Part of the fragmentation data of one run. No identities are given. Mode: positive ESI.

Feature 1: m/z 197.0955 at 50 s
70.047 / 64
111.073 / 40
112.058 / 60
112.078 / 293
124.048 / 63
131.019 / 42
139.069 / 181
140.074 / 999
152.930 / 48

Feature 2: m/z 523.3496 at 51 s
253.151 / 60
286.985 / 145
359.050 / 45
462.998 / 79
463.082 / 122
491.318 / 107
523.348 / 999

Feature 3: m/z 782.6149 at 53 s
104.108 / 999
105.190 / 136
701.489 / 264

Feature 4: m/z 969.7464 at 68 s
291.235 / 999
292.238 / 159
313.219 / 26
389.129 / 62
679.349 / 51
914.170 / 29
969.733 / 148

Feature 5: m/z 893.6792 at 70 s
251.123 / 201
313.214 / 813
314.220 / 81
459.336 / 110
502.170 / 112
603.446 / 999
604.447 / 138
797.990 / 77
856.029 / 66
876.376 / 56
893.679 / 589

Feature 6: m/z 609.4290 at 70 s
216.091 / 59
247.177 / 131
285.061 / 49
288.149 / 61
289.147 / 39
318.196 / 60
319.197 / 999
319.697 / 369
320.191 / 55
347.155 / 55
409.178 / 43
433.000 / 36
464.308 / 154
464.812 / 103
491.273 / 86

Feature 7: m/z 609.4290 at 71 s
319.194 / 333
319.700 / 215
341.129 / 61
464.310 / 999
464.814 / 322
465.310 / 110
609.423 / 51

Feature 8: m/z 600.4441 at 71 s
207.108 / 65
279.166 / 178
280.166 / 40
310.210 / 999
310.714 / 258
311.205 / 42
394.209 / 21
598.823 / 20

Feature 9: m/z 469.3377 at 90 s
98.074 / 77
114.053 / 88
144.094 / 135
158.082 / 160
185.131 / 165
193.187 / 108
209.132 / 152
210.106 / 90
217.186 / 74
225.159 / 78
227.142 / 300
227.166 / 71
229.157 / 90
230.156 / 76
313.282 / 136
322.259 / 244
323.267 / 188
340.272 / 220
341.277 / 365
415.303 / 219
416.310 / 999
434.314 / 111

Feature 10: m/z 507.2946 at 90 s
123.119 / 999
137.059 / 483
251.168 / 380
471.257 / 153

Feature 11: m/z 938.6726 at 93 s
204.146 / 116
225.168 / 70
341.274 / 206
415.296 / 130
416.310 / 498
433.319 / 231
434.320 / 999
452.332 / 610
470.339 / 531
884.745 / 52

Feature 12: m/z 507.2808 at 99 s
109.029 / 731
209.119 / 259
307.998 / 680
359.151 / 999
404.127 / 891
471.267 / 197
487.009 / 459

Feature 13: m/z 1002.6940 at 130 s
127.109 / 140
173.131 / 78
323.270 / 78
399.322 / 122
417.336 / 999
418.336 / 94
434.207 / 41
452.320 / 117
453.357 / 62
470.385 / 285
497.298 / 79
550.340 / 205
551.332 / 28
810.181 / 56
887.695 / 97
888.012 / 36
905.697 / 95
985.661 / 120

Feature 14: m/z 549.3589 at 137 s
199.150 / 28
253.189 / 30
399.327 / 107
417.335 / 999
417.836 / 21
434.362 / 21
435.343 / 74
436.034 / 25
453.357 / 80
470.383 / 227
497.300 / 37

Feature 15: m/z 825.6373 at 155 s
323.263 / 25
341.277 / 43
358.281 / 260
359.287 / 714
360.290 / 69
377.298 / 999
378.303 / 108
395.307 / 29

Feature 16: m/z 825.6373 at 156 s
358.281 / 126
359.287 / 335
377.298 / 999
378.301 / 83
395.309 / 33
789.610 / 52
807.621 / 135
825.632 / 321

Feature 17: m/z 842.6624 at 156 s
235.145 / 20
358.282 / 176
359.288 / 318
360.293 / 42
373.037 / 30
377.299 / 999
378.300 / 123
395.311 / 35
430.348 / 180
789.599 / 31
825.633 / 70
826.635 / 24

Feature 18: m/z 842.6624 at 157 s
171.097 / 29
358.281 / 53
359.291 / 76
377.299 / 999
378.249 / 25
378.310 / 22
395.306 / 22
430.345 / 635
431.345 / 117
807.617 / 100
808.619 / 34
825.632 / 929
826.630 / 154

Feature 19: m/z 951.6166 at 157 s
329.191 / 157
358.285 / 41
435.303 / 999
441.336 / 726
442.336 / 84
459.344 / 941
460.349 / 476
460.869 / 50
504.307 / 81
522.299 / 113
539.206 / 55
539.299 / 736
540.300 / 63
711.345 / 46
853.644 / 159
854.648 / 129
871.650 / 257
932.055 / 75
951.611 / 98

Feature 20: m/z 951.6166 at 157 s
399.278 / 22
435.300 / 211
441.336 / 376
451.278 / 37
459.344 / 231
460.343 / 33
515.255 / 28
539.299 / 444
540.207 / 53
540.304 / 48
745.392 / 108
853.641 / 299
871.656 / 312
872.663 / 74
903.863 / 74
951.612 / 999

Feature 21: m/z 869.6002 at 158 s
185.080 / 37
269.138 / 67
457.284 / 523
458.286 / 173
501.260 / 46
720.970 / 174
869.591 / 999

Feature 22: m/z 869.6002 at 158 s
128.930 / 79
358.257 / 38
358.295 / 49
457.286 / 51
458.104 / 25
549.278 / 89
712.391 / 235
822.009 / 72
851.589 / 27
869.594 / 999

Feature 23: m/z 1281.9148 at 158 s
457.272 / 53
458.291 / 175
869.594 / 999
870.348 / 21
870.599 / 151
1029.786 / 73
1056.432 / 97
1057.013 / 105

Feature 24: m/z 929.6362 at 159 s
207.099 / 145
359.289 / 271
377.296 / 825
383.332 / 153
395.312 / 117
401.344 / 224
402.343 / 185
481.297 / 310
481.897 / 69
482.299 / 85
517.222 / 76
517.253 / 58
723.415 / 48
724.434 / 67
795.644 / 59
813.647 / 232
814.660 / 67
831.662 / 440
832.673 / 177
849.672 / 999
850.682 / 142
929.630 / 268

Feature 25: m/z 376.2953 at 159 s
95.083 / 82
99.113 / 95
109.106 / 117
120.090 / 91
133.101 / 64
136.121 / 80
151.141 / 85
163.142 / 66
187.138 / 82
203.143 / 59
203.170 / 92
209.134 / 72
217.190 / 130
219.202 / 122
227.142 / 130
245.152 / 159
248.175 / 71
258.226 / 82
273.185 / 70
275.196 / 68
341.277 / 106
359.286 / 999

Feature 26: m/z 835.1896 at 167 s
258.814 / 178
365.283 / 54
606.346 / 90
835.184 / 999

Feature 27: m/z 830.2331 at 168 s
171.114 / 80
398.236 / 181
457.274 / 179
573.090 / 52
580.786 / 51
713.073 / 70
743.474 / 39
813.201 / 999
814.209 / 217
817.154 / 36

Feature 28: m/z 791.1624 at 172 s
117.090 / 36
184.072 / 127
419.223 / 30
451.198 / 31
521.261 / 26
657.482 / 93
709.289 / 48
791.159 / 999

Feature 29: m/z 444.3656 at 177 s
81.067 / 111
95.046 / 189
97.095 / 90
107.083 / 69
162.133 / 79
163.142 / 62
197.132 / 82
205.190 / 61
214.932 / 111
218.198 / 158
224.152 / 66
227.143 / 66
250.175 / 76
259.166 / 90
313.277 / 84
325.272 / 73
328.261 / 76
341.277 / 147
373.305 / 999
374.309 / 181
391.307 / 91
444.368 / 83

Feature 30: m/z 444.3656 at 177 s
69.070 / 331
273.189 / 48
322.258 / 213
327.232 / 221
341.276 / 158
372.297 / 121
372.672 / 55
373.305 / 555
374.302 / 132
391.315 / 999
409.325 / 46
426.305 / 66

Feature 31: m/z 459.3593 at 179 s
119.082 / 143
123.040 / 47
424.225 / 57
424.320 / 27
459.356 / 999

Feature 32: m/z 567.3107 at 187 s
81.070 / 86
121.060 / 55
123.042 / 78
137.093 / 65
233.096 / 77
233.226 / 36
245.082 / 95
267.152 / 93
289.156 / 340
294.951 / 39
301.142 / 999
302.147 / 178
351.250 / 45
419.185 / 115
530.894 / 27
550.399 / 70
567.318 / 88

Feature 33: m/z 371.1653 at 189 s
73.048 / 62
121.100 / 40
123.040 / 99
133.085 / 79
234.091 / 65
268.264 / 798
269.274 / 29
290.154 / 54
371.164 / 999

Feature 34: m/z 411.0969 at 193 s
173.054 / 111
185.154 / 177
231.100 / 45
411.094 / 999

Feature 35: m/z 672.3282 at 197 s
104.106 / 56
107.051 / 79
133.088 / 142
146.979 / 48
227.200 / 37
284.866 / 109
407.259 / 151
459.278 / 73
473.286 / 44
509.200 / 332
510.194 / 83
531.247 / 901
574.639 / 23
590.323 / 999
591.329 / 147

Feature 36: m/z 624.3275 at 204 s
81.070 / 28
104.107 / 625
146.982 / 26
263.064 / 46
329.189 / 67
461.202 / 218
462.203 / 76
483.247 / 999
483.704 / 32
493.223 / 80
507.239 / 31
542.320 / 718
543.319 / 114
587.238 / 57
592.416 / 23

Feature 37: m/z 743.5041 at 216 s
104.106 / 405
437.204 / 246
459.246 / 475
518.323 / 999
519.322 / 211
519.345 / 120
540.304 / 45
712.408 / 98

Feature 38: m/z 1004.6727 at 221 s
104.107 / 79
136.085 / 22
390.242 / 31
459.256 / 25
460.250 / 24
492.311 / 49
518.321 / 999
519.327 / 103
529.395 / 56
551.381 / 171
675.406 / 42

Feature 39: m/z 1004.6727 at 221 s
104.107 / 138
279.177 / 68
518.323 / 999
519.321 / 206
522.356 / 34
544.351 / 35
551.379 / 425
776.989 / 52
993.567 / 41

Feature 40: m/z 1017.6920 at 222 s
104.107 / 91
184.078 / 35
313.274 / 96
459.244 / 26
470.258 / 21
496.340 / 417
504.341 / 50
511.341 / 24
522.354 / 285
523.359 / 24
529.394 / 32
530.401 / 144
531.315 / 250
531.406 / 77
599.439 / 17
625.453 / 23
724.418 / 23
986.576 / 34
1017.683 / 999

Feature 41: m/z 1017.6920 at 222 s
104.107 / 89
184.074 / 17
496.340 / 176
510.339 / 46
518.320 / 115
522.355 / 115
523.359 / 30
529.400 / 68
530.401 / 156
531.317 / 201
531.408 / 159
535.299 / 43
545.334 / 21
551.382 / 34
702.319 / 40
962.822 / 27
1004.086 / 37
1017.684 / 999

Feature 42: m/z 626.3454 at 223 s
104.106 / 579
146.979 / 278
247.242 / 54
301.070 / 56
463.212 / 225
485.263 / 492
544.333 / 999

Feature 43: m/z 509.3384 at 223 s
120.966 / 78
145.996 / 30
164.007 / 38
195.002 / 43
346.332 / 157
368.316 / 32
448.281 / 156
449.289 / 34
466.292 / 999
467.295 / 98
509.333 / 110

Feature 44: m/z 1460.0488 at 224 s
325.109 / 31
346.324 / 84
487.350 / 552
488.355 / 118
973.451 / 31
973.697 / 999
974.700 / 189
975.275 / 33
996.667 / 21

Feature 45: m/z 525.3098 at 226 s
93.072 / 69
104.105 / 81
306.250 / 88
327.205 / 96
329.260 / 88
341.305 / 195
464.247 / 999
482.271 / 301
483.268 / 114
505.336 / 47

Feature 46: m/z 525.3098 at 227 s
106.052 / 138
133.093 / 19
142.028 / 42
155.012 / 50
185.076 / 45
402.295 / 78
421.269 / 105
451.258 / 109
464.248 / 347
465.248 / 138
482.274 / 109
507.295 / 71
508.297 / 52
525.305 / 999

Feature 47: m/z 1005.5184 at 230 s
83.048 / 44
491.324 / 119
496.346 / 11
518.315 / 18
519.328 / 69
613.367 / 16
818.477 / 9
871.424 / 17
950.454 / 30
1005.509 / 999

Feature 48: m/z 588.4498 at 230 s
87.043 / 370
91.055 / 63
131.068 / 41
184.074 / 141
229.219 / 59
302.139 / 58
323.205 / 96
355.150 / 110
373.224 / 76
413.250 / 92
425.266 / 46
431.251 / 38
459.200 / 71
506.337 / 12
529.396 / 67
531.317 / 151
571.423 / 42
588.447 / 999

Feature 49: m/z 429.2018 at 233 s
85.028 / 144
347.197 / 999
348.201 / 53
397.291 / 92

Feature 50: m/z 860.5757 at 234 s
118.077 / 64
131.087 / 55
135.116 / 43
147.116 / 37
157.100 / 25
161.134 / 27
211.146 / 34
227.173 / 35
251.177 / 112
311.239 / 54
337.727 / 122
381.318 / 90
547.414 / 32
601.459 / 28
709.556 / 385
710.561 / 95
727.567 / 999
728.566 / 172
745.580 / 164
780.611 / 219
781.615 / 90
807.530 / 26

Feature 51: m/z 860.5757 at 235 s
184.069 / 40
229.160 / 23
381.316 / 49
692.537 / 62
709.555 / 146
727.566 / 834
728.568 / 268
745.576 / 82
746.577 / 28
763.600 / 79
764.212 / 27
764.594 / 80
780.610 / 999
781.618 / 144
782.535 / 29
807.522 / 67
860.584 / 84

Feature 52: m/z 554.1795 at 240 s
73.046 / 174
74.095 / 40
121.052 / 53
147.063 / 39
207.033 / 88
223.063 / 689
267.000 / 253
281.050 / 367
341.014 / 37
355.069 / 999
356.068 / 152
371.098 / 79
372.102 / 35
415.032 / 35
429.090 / 24
503.112 / 35

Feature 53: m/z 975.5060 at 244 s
467.211 / 136
652.328 / 19
975.500 / 999

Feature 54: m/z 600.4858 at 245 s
104.992 / 182
215.126 / 972
311.293 / 999
312.298 / 161
314.342 / 80
315.148 / 52
355.174 / 210
558.283 / 110
600.481 / 823

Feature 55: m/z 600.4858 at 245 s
73.065 / 176
113.058 / 47
133.084 / 167
215.129 / 125
311.290 / 98
312.294 / 85
351.266 / 79
437.184 / 199
600.482 / 999

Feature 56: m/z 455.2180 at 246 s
67.054 / 117
121.062 / 41
205.081 / 26
211.092 / 35
229.085 / 34
347.254 / 35
373.211 / 999
373.700 / 31
374.218 / 205

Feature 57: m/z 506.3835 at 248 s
123.039 / 106
506.383 / 999

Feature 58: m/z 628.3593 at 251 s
104.104 / 861
133.082 / 249
197.150 / 47
299.192 / 185
465.232 / 128
487.278 / 903
543.282 / 117
546.355 / 999
547.347 / 87
548.388 / 213

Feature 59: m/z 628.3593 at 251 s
104.103 / 367
283.265 / 29
299.193 / 208
415.251 / 153
465.233 / 557
466.239 / 52
487.284 / 155
546.350 / 999
547.355 / 368
568.336 / 158
628.355 / 318

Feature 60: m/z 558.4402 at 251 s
85.098 / 999
86.093 / 207
91.053 / 119
101.059 / 96
131.083 / 233
137.093 / 179
145.083 / 133
413.217 / 54
512.401 / 94

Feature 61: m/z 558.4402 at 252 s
85.098 / 375
117.088 / 150
162.051 / 185
175.094 / 139
199.199 / 146
216.125 / 130
257.240 / 101
258.241 / 101
282.080 / 55
373.227 / 75
499.314 / 96
558.434 / 999

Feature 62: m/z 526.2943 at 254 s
87.099 / 73
95.083 / 66
102.088 / 50
104.107 / 999
106.110 / 81
141.124 / 39
167.983 / 136
184.070 / 146
185.077 / 118
186.078 / 44
221.138 / 56
299.256 / 181
327.203 / 75
441.811 / 43
465.232 / 774
476.771 / 41
508.369 / 61
509.369 / 98
509.392 / 45

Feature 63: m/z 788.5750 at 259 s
71.084 / 25
83.085 / 36
119.084 / 31
143.085 / 22
161.129 / 47
173.131 / 21
213.165 / 30
253.196 / 21
381.312 / 42
450.400 / 29
487.269 / 20
507.302 / 48
619.547 / 27
637.555 / 328
638.560 / 132
647.499 / 21
655.565 / 999
656.569 / 71
673.576 / 105

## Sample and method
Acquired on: 6560 Q-TOF LC/MS
Preparation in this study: Lipid extraction of zebrafish liver; LC-MS/MS on an Agilent 6560 ion mobility Q-TOF, MS2 acquisition of pooled QC samples.
Study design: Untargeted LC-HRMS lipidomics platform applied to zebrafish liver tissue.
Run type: pooled QC
Data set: Lipidomics of zebrafish liver tissues
Accession: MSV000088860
